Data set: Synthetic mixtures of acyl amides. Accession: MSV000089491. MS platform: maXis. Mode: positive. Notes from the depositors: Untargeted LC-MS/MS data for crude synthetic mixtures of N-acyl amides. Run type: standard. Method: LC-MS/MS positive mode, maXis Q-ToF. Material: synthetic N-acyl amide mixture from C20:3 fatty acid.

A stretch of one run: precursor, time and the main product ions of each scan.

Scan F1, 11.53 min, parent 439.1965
       m/z    rel_int
   123.043      100.0
   179.067       94.5
   193.085       81.2
   197.078       70.3
   237.110       68.3
   209.081       67.5
   181.082       66.1
   437.241       66.1
   437.220       60.4
   251.128       58.9
   177.089       58.1
   249.114       49.6
   267.125       46.6
   251.089       44.6
   164.081       43.8
   265.106       38.8
   221.115       38.6
   121.060       38.3
   307.156       37.7
   137.057       35.8
   311.152       35.8
   163.073       35.3

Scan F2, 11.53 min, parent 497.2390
       m/z    rel_int
   123.041      100.0
   267.122       62.0
   237.109       61.8
   181.085       60.2
   209.079       53.1
   121.062       52.9
   193.085       50.9
   137.059       46.0
   163.075       46.0
   197.080       44.9
   179.070       42.2
   235.134       39.8
   251.092       38.7
   253.109       37.5
   153.053       36.9
   177.091       36.2
   251.126       34.9
   223.096       34.7
   495.258       32.7
   253.142       32.0
   295.154       31.8
   195.101       30.9

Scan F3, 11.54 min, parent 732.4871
       m/z    rel_int
   354.278      100.0
   660.535       44.8
   661.537       20.3
   355.282       20.0
   372.290       19.2
   390.254       13.2
   373.293        6.1
   426.335        5.8
   696.514        5.7
   332.299        4.8
   123.042        4.0

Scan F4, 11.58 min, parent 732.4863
       m/z    rel_int
   354.277      100.0
   660.532       41.5
   355.281       21.6
   661.537       15.0
   372.288        9.6
   696.509        9.4
   390.254        7.9
   426.334        4.5

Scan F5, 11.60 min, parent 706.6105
       m/z    rel_int
   398.339      100.0
   399.342       26.3
   706.610        9.6
   332.297        6.6
   245.191        6.2

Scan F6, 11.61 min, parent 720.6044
       m/z    rel_int
   376.358      100.0
   394.369       46.2
   377.363       35.2
   718.576       33.4
    88.111       31.6
   412.322       21.4
   289.255       13.7
   717.575       10.5
   226.217       10.4
   252.231        9.6
   413.321        9.2
   430.339        9.2
   431.345        9.0
   395.375        8.3
   195.099        8.2
   237.108        7.5
   123.042        7.5
   254.247        7.3
   151.150        7.2
   717.483        7.0
   280.261        6.9
   351.179        6.9

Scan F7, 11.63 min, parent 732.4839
       m/z    rel_int
   354.277      100.0
   660.531       34.2
   355.281       21.9
   661.538       17.1
   372.288       11.6
   696.507        8.3
   332.299        5.0
   698.511        4.5

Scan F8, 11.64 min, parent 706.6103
       m/z    rel_int
   398.340      100.0
   399.343       24.7
   706.609       15.1
   332.294        7.1
   245.192        4.7
   123.040        4.4

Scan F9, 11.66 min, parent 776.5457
       m/z    rel_int
   396.323      100.0
   394.307       46.2
   704.594       41.0
   397.328       26.0
   705.598       18.7
   395.309       16.8
   414.336       12.7
   432.299        9.4
   700.564        7.4
   701.565        6.9
   412.320        6.9
   740.572        6.4
   471.334        4.7
   706.599        4.3
   415.340        4.2

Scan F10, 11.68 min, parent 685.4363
       m/z    rel_int
   685.436      100.0

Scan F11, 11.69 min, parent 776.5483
       m/z    rel_int
   396.324      100.0
   394.309       38.7
   704.595       37.8
   397.328       20.9
   705.598       17.9
   395.311       17.6
   414.335       14.5
   432.301        7.4
   701.567        6.7
   700.564        6.5
   740.569        6.1
   706.604        5.1

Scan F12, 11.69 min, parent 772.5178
       m/z    rel_int
   394.309      100.0
   396.324       45.7
   395.312       24.5
   700.565       19.8
   704.594       16.5
   701.570        9.2
   736.540        7.9
   412.320        6.8
   414.333        5.3
   397.325        5.1
   432.299        4.5
